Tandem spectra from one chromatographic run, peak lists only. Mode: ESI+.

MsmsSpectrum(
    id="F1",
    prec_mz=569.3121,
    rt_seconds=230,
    Mz=np.array([568.2880,569.2294,569.3135]),
    y=np.array([4,5,100])
)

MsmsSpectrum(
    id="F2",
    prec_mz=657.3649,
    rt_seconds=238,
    Mz=np.array([657.3646]),
    y=np.array([100])
)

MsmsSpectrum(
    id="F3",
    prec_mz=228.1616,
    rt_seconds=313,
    Mz=np.array([115.0545,130.0722,142.0657,158.0847,159.0924,160.0953,185.1074,199.1246,228.1633]),
    y=np.array([4,4,5,10,100,11,8,4,10])
)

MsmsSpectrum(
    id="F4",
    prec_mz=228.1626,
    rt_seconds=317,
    Mz=np.array([158.0844,159.0930,160.0964,185.1082,228.1606]),
    y=np.array([10,100,10,4,10])
)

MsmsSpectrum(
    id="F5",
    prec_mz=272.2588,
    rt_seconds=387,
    Mz=np.array([104.0709,272.2578]),
    y=np.array([18,100])
)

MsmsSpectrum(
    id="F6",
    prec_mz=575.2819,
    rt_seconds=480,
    Mz=np.array([455.3334,573.3458,575.2803]),
    y=np.array([7,5,100])
)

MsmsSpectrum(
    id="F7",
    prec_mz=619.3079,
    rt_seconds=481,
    Mz=np.array([206.0560,499.3592,500.3535,539.3516,619.3079]),
    y=np.array([3,8,4,4,100])
)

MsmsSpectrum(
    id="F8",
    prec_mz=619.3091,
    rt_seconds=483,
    Mz=np.array([499.3642,500.3598,539.3412,617.3601,619.3086]),
    y=np.array([6,4,3,2,100])
)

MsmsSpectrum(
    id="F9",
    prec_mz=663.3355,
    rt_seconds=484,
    Mz=np.array([543.3892,544.3896,563.4007,661.3701,663.3358]),
    y=np.array([5,3,3,3,100])
)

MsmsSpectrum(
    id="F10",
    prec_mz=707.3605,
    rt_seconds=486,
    Mz=np.array([587.4130,588.4138,607.4261,707.3612]),
    y=np.array([4,3,5,100])
)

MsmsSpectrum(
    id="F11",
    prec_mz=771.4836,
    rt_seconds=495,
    Mz=np.array([771.4832]),
    y=np.array([100])
)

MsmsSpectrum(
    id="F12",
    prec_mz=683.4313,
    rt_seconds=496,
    Mz=np.array([133.0857,683.4309]),
    y=np.array([1,100])
)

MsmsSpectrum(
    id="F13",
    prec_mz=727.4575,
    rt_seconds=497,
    Mz=np.array([641.3513,727.4572]),
    y=np.array([2,100])
)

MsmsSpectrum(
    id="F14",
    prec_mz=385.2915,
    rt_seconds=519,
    Mz=np.array([297.2758,298.2840,324.3248,325.3316,385.2910]),
    y=np.array([18,7,28,7,100])
)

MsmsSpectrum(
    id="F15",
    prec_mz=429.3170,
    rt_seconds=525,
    Mz=np.array([142.9395,324.3257,427.2091,429.3170]),
    y=np.array([10,15,30,100])
)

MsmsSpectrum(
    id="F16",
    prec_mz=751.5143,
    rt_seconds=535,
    Mz=np.array([133.0859,751.5153]),
    y=np.array([4,100])
)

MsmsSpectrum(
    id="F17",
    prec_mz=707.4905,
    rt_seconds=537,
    Mz=np.array([707.4906]),
    y=np.array([100])
)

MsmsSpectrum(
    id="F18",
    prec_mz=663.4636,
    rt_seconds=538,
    Mz=np.array([177.1133,663.4660]),
    y=np.array([1,100])
)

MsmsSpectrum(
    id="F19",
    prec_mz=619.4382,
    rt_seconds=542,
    Mz=np.array([619.2808,619.4360]),
    y=np.array([2,100])
)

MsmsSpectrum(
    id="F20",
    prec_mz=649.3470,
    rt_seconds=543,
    Mz=np.array([111.0436,184.0737,188.0677,199.0928,527.3901,647.3391,647.4357,649.3463]),
    y=np.array([6,4,5,4,6,100,16,80])
)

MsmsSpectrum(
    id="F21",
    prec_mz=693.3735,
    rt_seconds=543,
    Mz=np.array([111.0392,155.0709,171.0670,572.4114,691.3619,693.3742]),
    y=np.array([4,5,6,8,79,100])
)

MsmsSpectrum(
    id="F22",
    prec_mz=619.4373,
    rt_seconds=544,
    Mz=np.array([617.4139,619.4363]),
    y=np.array([5,100])
)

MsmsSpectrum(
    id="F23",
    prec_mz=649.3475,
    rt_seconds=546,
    Mz=np.array([156.0768,184.0728,545.2790,647.3384,649.3508]),
    y=np.array([7,5,5,31,100])
)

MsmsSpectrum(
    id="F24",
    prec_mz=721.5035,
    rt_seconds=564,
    Mz=np.array([721.5029]),
    y=np.array([100])
)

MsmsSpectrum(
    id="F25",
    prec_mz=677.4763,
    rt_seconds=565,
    Mz=np.array([133.0853,677.4766]),
    y=np.array([2,100])
)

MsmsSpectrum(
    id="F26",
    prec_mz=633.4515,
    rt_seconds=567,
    Mz=np.array([633.4517]),
    y=np.array([100])
)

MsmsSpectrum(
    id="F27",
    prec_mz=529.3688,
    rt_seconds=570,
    Mz=np.array([529.2797,529.3687]),
    y=np.array([4,100])
)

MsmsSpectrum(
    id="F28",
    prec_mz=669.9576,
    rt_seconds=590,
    Mz=np.array([133.0866,144.0771,166.0887,177.1160,210.1141,221.1425,265.1632,375.1895,377.2109]),
    y=np.array([100,45,47,41,31,27,26,24,26])
)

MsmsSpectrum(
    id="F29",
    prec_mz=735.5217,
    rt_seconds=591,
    Mz=np.array([735.5231]),
    y=np.array([100])
)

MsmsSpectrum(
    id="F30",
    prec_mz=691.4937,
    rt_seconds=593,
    Mz=np.array([650.4252,691.4933]),
    y=np.array([2,100])
)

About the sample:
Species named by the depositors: Homo sapiens
Instrument: maXis
Preparation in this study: Dust extracts analysed by reversed-phase LC on a Bruker maXis QTOF, positive mode data-dependent MS/MS, m/z 50-2000, 16 min gradient.
Material: child mattress dust
Health: no asthma
Data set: Mattress Dust
Tags: asthma
